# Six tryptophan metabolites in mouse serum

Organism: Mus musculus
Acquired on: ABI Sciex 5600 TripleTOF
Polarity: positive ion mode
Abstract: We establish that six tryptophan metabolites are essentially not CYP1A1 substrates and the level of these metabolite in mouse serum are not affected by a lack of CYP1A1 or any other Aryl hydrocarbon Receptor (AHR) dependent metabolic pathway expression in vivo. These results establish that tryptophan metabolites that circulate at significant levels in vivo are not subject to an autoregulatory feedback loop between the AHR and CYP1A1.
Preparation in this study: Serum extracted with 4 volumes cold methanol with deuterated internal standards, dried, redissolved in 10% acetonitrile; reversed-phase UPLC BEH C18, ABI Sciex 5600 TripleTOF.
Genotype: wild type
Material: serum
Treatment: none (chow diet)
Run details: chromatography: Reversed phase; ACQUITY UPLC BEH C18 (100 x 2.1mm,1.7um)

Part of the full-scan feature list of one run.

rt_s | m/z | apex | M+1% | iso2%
904 | 383.3295 | 8.7e2 | - | -
904 | 393.2971 | 8.3e2 | - | -
904 | 680.9696 | 8.2e2 | - | -
904 | 425.2490 | 7.6e2 | - | -
904 | 942.6998 | 7.2e2 | - | -
904 | 467.3212 | 6.8e2 | - | -
904 | 213.1092 | 5.4e2 | - | -
904 | 265.2519 | 5.1e2 | - | -
907 | 577.3721 | 2.6e3 | 71 | -
907 | 574.8935 | 2.6e3 | 61 | -
907 | 669.9529 | 2.4e3 | 81 | -
907 | 423.2508 | 1.3e3 | - | -
907 | 659.4523 | 1.1e3 | - | -
907 | 661.9434 | 1.0e3 | 96 | -
907 | 789.5033 | 9.3e2 | - | -
907 | 441.2939 | 8.7e2 | - | -
907 | 625.4054 | 5.9e2 | - | -
907 | 484.3693 | 4.6e2 | - | -
907 | 707.4826 | 4.4e2 | - | -
907 | 195.1008 | 3.9e2 | - | -
909 | 672.4326 | 2.6e3 | 61 | -
909 | 555.3577 | 2.2e3 | 42 | -
909 | 552.8809 | 1.6e3 | 75 | -
909 | 143.9581 | 6.1e2 | - | -
909 | 339.2888 | 4.8e2 | - | -
909 | 369.3493 | 4.7e2 | - | -
909 | 532.6809 | 4.7e2 | - | -
909 | 115.9632 | 4.0e2 | - | -
909 | 184.9851 | 3.9e2 | - | -
909 | 596.3887 | 3.9e2 | - | -
912 | 647.9398 | 1.9e3 | 83 | -
912 | 409.2558 | 1.8e3 | - | -
912 | 83.9963 | 1.6e3 | - | -
912 | 227.2000 | 1.6e3 | - | -
912 | 228.1960 | 8.3e2 | - | -
912 | 767.4921 | 8.1e2 | 144 | -
912 | 545.3687 | 5.5e2 | - | -
912 | 797.5862 | 5.1e2 | - | -
912 | 610.3955 | 5.1e2 | - | -
912 | 541.8899 | 5.0e2 | - | -
912 | 766.5231 | 4.3e2 | - | -
912 | 546.2830 | 3.8e2 | - | -
914 | 399.2488 | 2.0e3 | - | -
914 | 447.3454 | 1.7e3 | - | -
914 | 494.3248 | 1.2e3 | - | -
914 | 639.4257 | 9.0e2 | - | -
914 | 60.0441 | 4.5e2 | - | -
914 | 245.8799 | 3.0e2 | - | -
914 | 385.2916 | 2.6e2 | - | -
917 | 558.3502 | 1.8e3 | - | -
917 | 533.3454 | 1.5e3 | 48 | -
917 | 620.3915 | 1.4e3 | - | -
917 | 745.4810 | 1.1e3 | 82 | -
917 | 530.8678 | 1.1e3 | 90 | -
917 | 331.2218 | 7.5e2 | - | -
917 | 504.6498 | 4.2e2 | - | -
917 | 429.3161 | 3.9e2 | - | -
917 | 100.9562 | 3.8e2 | - | -
917 | 125.9627 | 2.4e2 | - | -
920 | 628.4056 | 2.4e3 | 53 | -
920 | 401.2879 | 2.3e3 | - | -
920 | 625.9289 | 1.7e3 | 77 | -
920 | 463.3001 | 6.9e2 | - | -
920 | 488.3244 | 6.2e2 | - | -
920 | 636.9501 | 5.9e2 | - | -
920 | 69.9931 | 5.4e2 | - | -
920 | 591.4927 | 5.0e2 | - | -
920 | 743.5769 | 4.9e2 | - | -
920 | 501.3389 | 4.4e2 | - | -
920 | 644.7518 | 4.1e2 | - | -
920 | 579.3898 | 3.8e2 | - | -
920 | 445.3274 | 3.1e2 | - | -
920 | 138.9778 | 2.9e2 | - | -
920 | 97.9995 | 2.5e2 | - | -
922 | 674.4356 | 2.5e3 | 44 | -
922 | 335.1279 | 1.5e3 | - | -
922 | 723.4661 | 1.3e3 | 47 | -
922 | 347.2567 | 1.2e3 | - | -
922 | 720.9892 | 1.2e3 | 63 | -
922 | 743.5028 | 1.1e3 | - | -
922 | 755.5752 | 1.0e3 | - | -
922 | 551.3522 | 8.0e2 | - | -
922 | 535.3954 | 8.0e2 | - | -
922 | 614.9350 | 6.8e2 | - | -
922 | 773.5860 | 5.8e2 | - | -
922 | 643.5250 | 4.9e2 | - | -
922 | 650.5010 | 4.7e2 | - | -
922 | 640.4390 | 4.7e2 | - | -
922 | 901.7065 | 4.2e2 | - | -
922 | 217.1047 | 3.7e2 | - | -
922 | 801.6107 | 3.2e2 | - | -
925 | 574.3845 | 2.4e3 | - | -
925 | 452.3106 | 1.1e3 | - | -
927 | 341.3046 | 2.0e3 | - | -
927 | 809.0375 | 1.4e3 | - | -
930 | 626.2952 | 2.5e3 | - | -
930 | 617.4152 | 1.8e3 | - | -
930 | 646.2783 | 1.8e3 | - | -
930 | 628.2933 | 1.6e3 | - | -
930 | 614.3390 | 1.6e3 | - | -
